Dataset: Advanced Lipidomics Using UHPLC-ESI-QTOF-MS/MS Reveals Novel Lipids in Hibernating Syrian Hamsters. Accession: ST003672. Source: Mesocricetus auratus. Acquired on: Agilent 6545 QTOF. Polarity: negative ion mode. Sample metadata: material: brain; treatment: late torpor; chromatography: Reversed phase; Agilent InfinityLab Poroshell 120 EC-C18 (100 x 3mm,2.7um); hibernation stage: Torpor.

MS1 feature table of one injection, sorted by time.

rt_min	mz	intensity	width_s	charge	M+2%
12.32	728.628	1.5e3	5	-	-
12.32	660.629	1.4e3	2	-	-
12.32	1445.945	1.1e3	7	1	-
12.32	305.055	8.7e2	6	-	-
12.33	729.634	4.2e3	4	1	-
12.33	748.606	3.2e3	3	1	-
12.33	734.665	2.8e3	3	1	-
12.33	780.634	2.7e3	4	1	-
12.33	702.614	2.7e3	3	1	-
12.33	779.636	2.2e3	10	-	-
12.33	666.637	2.1e3	3	1	-
12.33	700.601	1.7e3	4	1	-
12.33	1032.800	1.7e3	2	1	-
12.33	759.642	1.3e3	3	1	-
12.33	242.965	1.0e3	31	-	-
12.33	737.638	8.9e2	3	-	-
12.34	670.590	4.9e3	3	1	43
12.34	1471.961	3.4e3	4	1	-
12.34	830.588	3.0e3	59	-	-
12.34	664.623	2.9e3	4	1	-
12.34	842.708	2.3e3	3	1	-
12.34	1493.943	2.3e3	4	1	-
12.34	727.619	1.8e3	6	-	-
12.34	704.603	1.0e3	3	-	-
12.35	1008.799	2.7e3	4	1	-
12.35	871.690	1.0e3	3	-	-
12.35	583.244	8.1e2	7	-	-
12.36	854.708	4.9e3	3	1	24
12.36	892.639	3.0e3	3	1	-
12.36	948.626	3.0e3	4	1	-
12.36	1519.960	2.0e3	3	1	-
12.36	1030.629	1.4e3	4	1	-
12.36	732.625	1.4e3	4	-	-
12.36	982.782	1.4e3	2	-	-
12.36	814.632	1.4e3	3	-	-
12.36	678.639	8.3e2	2	-	-
12.37	866.624	5.4e3	4	1	-
12.37	1497.977	3.3e3	4	1	-
12.37	875.719	2.0e3	5	-	-
12.37	1421.947	1.9e3	4	1	-
12.37	974.641	1.7e3	4	1	-
12.37	325.149	1.2e3	45	-	-
12.37	607.564	1.1e3	20	-	-
12.37	1443.928	1.1e3	3	1	-
12.37	845.671	1.0e3	2	-	-
12.37	1040.800	9.7e2	3	-	-
12.37	675.542	9.1e2	51	-	-
12.37	212.062	8.4e2	10	-	-
12.37	1016.803	3.1e3	3	1	-
12.37	758.607	1.8e3	4	-	-
12.37	621.581	1.2e3	15	1	-
12.37	822.638	1.1e3	3	-	-
12.37	315.074	1.1e3	3	-	-
12.37	979.789	9.7e2	2	-	-
12.38	639.556	2.2e3	4	1	-
12.38	1042.818	1.9e3	5	1	-
12.38	1547.989	9.8e2	5	1	-
12.38	1551.947	8.8e2	2	-	-
12.39	1447.963	3.7e3	3	1	-
12.39	1469.944	2.3e3	3	1	-
12.39	306.217	1.2e3	59	-	-
12.39	876.722	1.0e3	4	-	-
12.40	641.528	2.9e3	4	1	38
12.40	399.310	9.0e2	4	-	-
12.41	309.279	3.0e3	4	1	-
12.42	1473.977	2.9e3	7	1	-
12.42	1495.960	2.0e3	7	-	-
12.42	240.968	1.6e3	104	-	-
12.42	796.702	1.1e3	7	-	-
12.42	1397.947	1.1e3	2	1	-
12.42	886.731	9.7e2	2	-	-
12.42	799.677	8.8e2	3	-	-
12.42	143.021	8.7e2	7	-	-
12.42	659.537	3.0e3	3	1	33
12.43	685.554	5.9e3	4	1	45
12.43	482.319	2.1e3	61	-	-
12.43	711.571	1.9e3	5	1	34
12.43	1523.990	1.3e3	7	1	53
12.43	1545.975	8.5e2	3	1	-
12.43	898.734	8.5e2	2	-	-
12.44	1423.957	1.1e3	7	1	-
12.44	729.605	9.8e2	5	-	-
12.45	699.626	1.2e3	6	-	-
12.45	101.060	1.0e3	25	-	-
12.45	695.551	8.7e2	8	-	-
12.46	696.649	6.2e3	4	1	11
12.46	766.691	1.5e3	5	1	-
12.46	101.001	9.3e2	20	-	-
12.47	734.665	7.1e3	3	1	23
12.47	666.639	5.9e3	3	1	-
12.47	966.788	5.7e3	3	1	24
12.47	1018.820	3.4e3	4	1	-
12.47	692.655	2.8e3	4	1	-
12.47	737.635	2.1e3	2	-	-
12.47	789.627	1.3e3	64	-	-
12.47	916.701	8.3e2	4	-	-
12.47	446.966	8.0e2	29	-	-
12.47	773.661	1.7e3	5	1	-
12.47	770.685	1.1e3	7	1	-
12.47	761.629	1.0e3	4	-	-
12.47	669.558	9.0e2	3	-	-
12.47	669.617	8.5e2	2	-	-
12.47	1054.804	8.0e2	2	-	-
12.48	684.605	7.4e3	3	1	39
12.48	740.676	5.3e3	4	1	14
12.48	217.002	3.0e3	134	-	-
12.48	885.702	2.9e3	3	1	-
12.48	648.629	2.1e3	3	1	-
12.48	794.656	1.9e3	10	1	-
12.48	743.648	1.8e3	4	-	-
12.48	824.658	1.4e3	4	-	-
12.48	716.629	1.2e3	4	-	-
12.48	856.723	1.1e3	3	-	-
12.48	808.608	8.7e2	4	-	-
12.48	1080.819	8.5e2	5	-	-
12.49	762.623	4.9e3	4	1	-
12.49	983.016	3.2e3	4	-	-
12.49	1499.994	3.1e3	4	1	50
12.49	1521.975	2.3e3	4	1	-
12.49	746.640	2.0e3	5	1	40
12.49	798.638	1.8e3	4	1	-
12.49	738.657	1.3e3	4	1	-
12.49	862.663	1.1e3	3	-	-
12.50	780.588	3.2e3	87	-	-
12.50	859.687	3.0e3	3	1	-
12.50	828.648	1.4e3	4	1	-
12.50	835.642	1.1e3	3	-	-
12.50	877.671	9.7e2	4	-	-
12.51	483.306	1.0e3	21	-	-
12.51	910.652	8.8e2	22	1	-
12.52	652.605	1.5e3	14	-	-
12.52	445.254	8.3e2	65	-	-
12.53	457.275	1.6e3	70	-	-
12.53	1553.963	8.6e2	3	1	-
12.53	680.615	8.5e2	7	-	-
12.54	1449.977	3.3e3	5	1	-
12.54	743.619	2.7e3	6	1	-
12.54	705.602	2.2e3	5	1	-
12.54	1471.960	2.2e3	3	1	-
12.54	635.596	1.1e3	8	-	-
12.54	139.005	8.2e2	33	-	-
12.55	679.586	1.1e3	5	-	-
12.55	255.196	8.4e2	4	-	-
12.56	1475.993	3.9e3	4	1	44
12.56	1497.976	2.3e3	4	1	-
12.56	1579.978	8.1e2	3	1	-
12.57	1399.963	1.7e3	3	1	44
12.57	1421.944	1.2e3	3	1	-
12.57	901.698	1.0e3	2	-	-
12.57	583.544	9.7e2	3	-	-
12.57	723.613	3.2e3	5	-	-
12.57	720.592	9.9e2	15	-	-
12.57	157.086	8.1e2	15	-	-
12.58	749.630	1.5e3	3	-	-
12.58	697.599	9.8e2	3	-	-
12.59	829.583	4.3e3	47	-	-
12.59	1425.978	3.3e3	4	1	36
12.59	1447.961	1.8e3	4	1	-
12.60	724.619	1.4e3	5	-	-
12.60	470.299	1.1e3	2	-	-
12.61	780.707	2.6e3	4	1	-
12.61	713.642	1.9e3	3	-	-
12.61	756.662	1.1e3	6	-	-
12.61	783.682	9.1e2	5	-	-
12.61	764.638	8.1e2	3	-	-
12.62	1451.993	2.4e3	4	1	45
12.62	807.670	2.2e3	13	-	-
12.62	930.715	1.5e3	6	1	-
12.62	1474.979	1.4e3	4	-	-
12.62	686.619	1.2e3	4	-	-
12.62	680.654	1.8e3	3	1	-
12.62	755.651	9.8e2	15	-	-
12.62	787.676	9.2e2	4	-	-
12.62	760.657	8.9e2	4	-	-
12.62	784.697	8.0e2	5	-	-
12.63	751.567	2.7e3	86	-	-
12.63	757.667	2.7e3	4	1	-
12.63	730.645	2.0e3	4	1	38
12.63	808.671	1.9e3	8	1	-
12.63	443.258	1.3e3	49	-	-
12.63	692.655	1.2e3	3	-	-
12.63	809.581	1.1e3	77	-	-
12.63	1006.827	8.6e2	6	-	-
12.64	722.665	2.8e3	4	1	-
12.64	1502.008	1.5e3	4	1	47
12.64	812.653	1.3e3	4	1	-
12.64	471.280	1.2e3	51	-	-
12.64	1523.991	9.2e2	4	1	62
12.65	455.277	3.3e3	92	1	-
12.67	493.338	1.9e3	177	-	-
12.67	1046.851	1.4e3	4	1	-
12.67	509.019	1.1e3	30	-	-
12.67	1020.835	4.1e3	4	1	23
12.67	649.613	1.2e3	12	-	-
12.67	239.127	8.5e2	82	-	-
12.68	994.820	4.4e3	3	1	23
12.69	695.574	2.8e3	4	1	39
12.69	309.278	1.1e3	6	-	-
12.70	669.559	2.5e3	5	1	50
12.70	337.310	8.1e2	5	-	-
12.71	745.634	2.5e3	4	1	-
12.71	821.686	1.9e3	15	-	-
12.72	763.645	4.0e3	4	1	19
12.72	1478.006	2.2e3	7	1	46
12.72	1499.991	1.5e3	4	1	-
12.72	739.601	8.2e2	2	-	-
12.73	711.614	4.8e3	4	1	-
12.73	687.569	1.2e3	3	-	-
12.73	501.270	8.6e2	64	-	-
12.74	450.330	2.3e3	207	-	-
12.74	713.585	1.7e3	5	1	75
12.74	483.306	9.7e2	21	-	-
12.75	470.277	3.1e3	74	-	-
12.76	794.722	1.0e3	6	1	-
12.76	1531.978	9.5e2	3	1	-
12.77	1427.993	3.8e3	4	1	37
12.77	724.681	3.5e3	6	1	-
12.77	1449.976	2.1e3	4	1	-
12.77	720.686	8.6e2	2	-	-
12.77	449.327	5.4e3	244	-	-
12.77	822.688	1.1e3	16	1	-
12.78	738.696	4.1e3	5	-	-
12.78	774.673	1.5e3	5	-	-
12.78	771.682	1.4e3	7	1	-
12.78	744.660	1.1e3	5	-	-
12.78	798.716	1.1e3	7	-	-
12.78	1557.994	8.1e2	3	1	-
12.78	169.086	8.0e2	51	-	-
12.79	768.707	4.4e3	5	1	16
12.79	1454.009	3.8e3	3	1	41
12.79	1475.991	2.8e3	3	1	-
12.79	694.670	2.2e3	5	1	-
12.79	801.692	1.4e3	5	1	-
12.81	890.701	4.8e3	4	1	26
12.81	736.681	2.3e3	5	1	-
12.82	305.056	8.7e2	3	-	-
12.82	138.019	9.6e2	302	-	-
12.82	242.965	8.9e2	66	-	-
12.82	471.001	8.4e2	24	-	-
12.83	171.065	1.7e3	331	-	-
12.85	733.634	1.6e3	5	1	-
12.86	470.300	1.3e3	7	-	-
12.87	707.618	1.1e3	5	-	-
12.87	1060.874	8.5e2	7	1	-
12.87	940.955	8.1e2	16	-	-
12.87	1079.977	9.6e2	341	-	-
12.87	591.015	8.2e2	11	-	-
12.88	1034.859	1.1e3	9	-	-
12.88	582.369	8.9e2	34	-	-
12.89	708.645	8.7e2	4	-	-
12.90	725.630	1.1e3	5	-	-
12.91	751.644	1.7e3	5	1	-
12.91	186.113	9.1e2	19	-	-
12.91	1035.863	8.3e2	8	-	-
12.92	808.738	2.2e3	4	1	-
12.92	835.702	1.5e3	12	-	-
12.92	1048.867	1.3e3	4	1	-
12.92	784.693	8.5e2	6	-	-
12.92	752.570	1.6e3	92	-	-
12.92	1022.851	1.2e3	3	1	-
12.93	741.672	1.6e3	5	1	-
12.94	785.698	2.4e3	6	1	-
12.94	714.651	8.0e2	4	-	-
12.95	758.677	1.9e3	6	1	35
12.95	722.701	1.1e3	6	-	-
12.95	836.704	1.1e3	12	-	-
12.95	446.965	9.2e2	42	-	-
12.97	750.696	1.1e3	6	1	-
12.98	1456.025	2.5e3	4	1	48
12.98	1024.041	2.5e3	359	-	-
12.98	1478.007	1.8e3	4	1	47
12.99	876.812	1.3e3	4	1	-
13.00	719.589	2.2e3	87	-	-
13.00	860.770	1.2e3	3	1	-
13.01	721.634	2.7e3	5	1	-
13.01	232.169	1.2e3	92	-	-
13.02	747.650	2.5e3	4	1	-
13.02	886.785	9.8e2	3	-	-
13.02	413.038	1.0e3	82	-	-
13.02	860.924	8.3e2	48	-	-
13.03	591.017	8.3e2	4	-	-
13.04	1062.017	1.7e3	226	-	-
13.06	940.955	9.0e2	6	-	-
13.07	399.022	1.2e3	105	-	-
13.07	836.769	9.7e2	5	-	-
13.08	765.660	2.3e3	6	1	-
13.08	739.645	1.4e3	7	1	-
13.09	521.529	4.6e3	6	1	-
13.10	864.800	9.5e2	5	1	-
13.11	776.962	1.0e3	34	-	-
13.12	996.010	6.6e3	351	-	-
13.12	799.714	1.2e3	5	-	-
13.12	755.688	9.3e2	6	1	-
13.13	752.712	4.3e3	5	1	-
13.13	796.739	4.2e3	5	1	18
13.13	619.032	9.3e2	218	-	-
13.14	764.713	2.3e3	5	1	-
13.17	1088.906	2.0e3	6	1	37
13.17	157.122	1.2e3	52	-	-
13.18	337.203	1.2e3	43	-	-
13.20	1062.891	1.7e3	7	1	32
13.22	877.797	2.0e3	4	1	-
13.25	861.675	2.1e3	4	1	-
13.25	753.661	8.1e2	14	-	-
13.27	393.170	1.7e3	274	-	-
13.27	470.300	1.1e3	40	-	-
13.28	241.216	3.1e3	402	-	-
13.28	353.203	1.3e3	78	-	-
13.28	359.186	1.0e3	35	-	-
13.29	482.321	1.6e3	3	-	-
13.29	482.298	1.2e3	5	-	-
13.30	766.728	6.1e3	6	1	15
13.31	327.182	1.3e3	74	-	-
13.31	786.706	1.2e3	6	1	-
13.32	810.754	6.0e3	7	1	17
13.32	813.729	1.4e3	9	1	-
13.32	769.703	1.1e3	12	1	-
13.32	662.999	8.0e2	29	-	-
13.32	862.786	3.0e3	3	1	18
13.32	750.732	8.1e2	11	-	-
13.33	778.728	9.1e2	8	-	-
13.34	535.545	3.4e3	7	1	-
13.34	785.665	3.1e3	5	1	23
13.34	888.802	2.2e3	5	1	27
13.35	482.318	1.5e3	3	-	-
13.35	882.977	9.2e2	47	-	-
13.36	611.275	1.1e3	209	-	-
13.37	904.844	1.7e3	6	1	-
13.37	1064.909	1.2e3	5	1	-
13.39	277.027	1.9e3	335	-	-
13.40	181.009	8.9e2	13	-	-
13.42	983.016	3.0e3	3	-	-
13.42	482.314	1.3e3	6	-	-
13.44	552.028	8.8e2	21	-	-
13.45	892.832	1.3e3	8	-	-
13.46	157.086	8.5e2	29	-	-
13.47	767.677	8.2e2	11	1	-
13.47	501.241	1.2e3	228	-	-
13.48	893.836	9.0e2	9	-	-
13.52	780.743	2.8e3	7	1	20
13.52	753.566	1.8e3	86	-	-
13.52	842.960	8.1e2	24	-	-
13.53	824.770	2.1e3	7	1	-
13.53	482.319	1.5e3	73	-	-
13.53	792.744	1.4e3	8	-	-
13.54	888.801	9.2e2	3	-	-
13.54	552.024	8.4e2	7	-	-
13.57	549.560	2.2e3	7	1	-
13.57	447.269	1.9e3	364	-	-
13.57	793.747	9.9e2	7	-	-
13.57	412.350	8.2e2	7	-	-
13.57	451.328	9.7e2	12	-	-
13.59	482.297	9.1e2	2	-	-
13.62	905.828	2.5e3	8	1	-
13.62	199.096	8.8e2	266	-	-
13.64	1015.817	1.6e3	4	1	-
13.65	907.846	1.0e3	10	1	-
13.66	732.981	2.0e3	311	-	-
13.71	565.024	2.7e3	335	-	-
13.71	227.200	2.7e3	368	-	-
13.72	797.735	9.4e2	9	1	-
13.73	794.759	4.1e3	9	1	19
13.73	890.817	2.5e3	4	1	27
13.73	552.030	9.0e2	52	-	-
13.74	838.785	2.3e3	10	1	27
13.74	872.947	8.1e2	14	-	-
13.76	523.032	2.2e3	338	-	-
13.76	773.002	1.2e3	98	-	-
13.76	1053.884	1.1e3	7	1	52
13.77	591.019	8.9e2	44	-	-
13.80	932.876	1.3e3	8	1	-
13.80	426.365	8.6e2	167	-	-
13.81	421.202	1.4e3	131	-	-
13.82	983.016	2.9e3	4	-	-
13.83	563.576	1.5e3	9	1	-
13.83	446.964	1.0e3	37	-	-
13.83	242.220	8.9e2	29	-	-
13.84	312.171	3.7e3	344	-	-
13.86	920.864	1.7e3	7	1	-
13.86	488.969	9.1e2	329	-	-
13.87	729.026	1.7e3	322	-	-
13.87	892.833	1.2e3	8	1	-
13.89	936.859	9.7e2	9	-	-
13.89	387.217	8.1e2	229	-	-
13.91	271.227	1.3e3	251	-	-
13.92	213.185	1.3e3	37	-	-
13.95	808.775	2.0e3	9	1	-
13.96	313.167	1.2e3	137	-	-
13.98	259.998	8.2e2	28	-	-
14.00	820.775	1.2e3	9	1	-
14.02	403.263	1.7e3	330	-	-
14.02	940.955	9.7e2	7	-	-
14.02	381.232	8.3e2	159	-	-
14.04	143.990	5.5e3	321	-	-
14.05	238.073	8.5e2	126	-	-
14.05	648.992	8.1e2	40	-	-
14.06	731.005	8.6e2	114	-	-
14.08	933.860	1.7e3	8	1	-
14.09	341.268	1.1e3	242	-	-
14.10	720.589	8.3e2	91	-	-
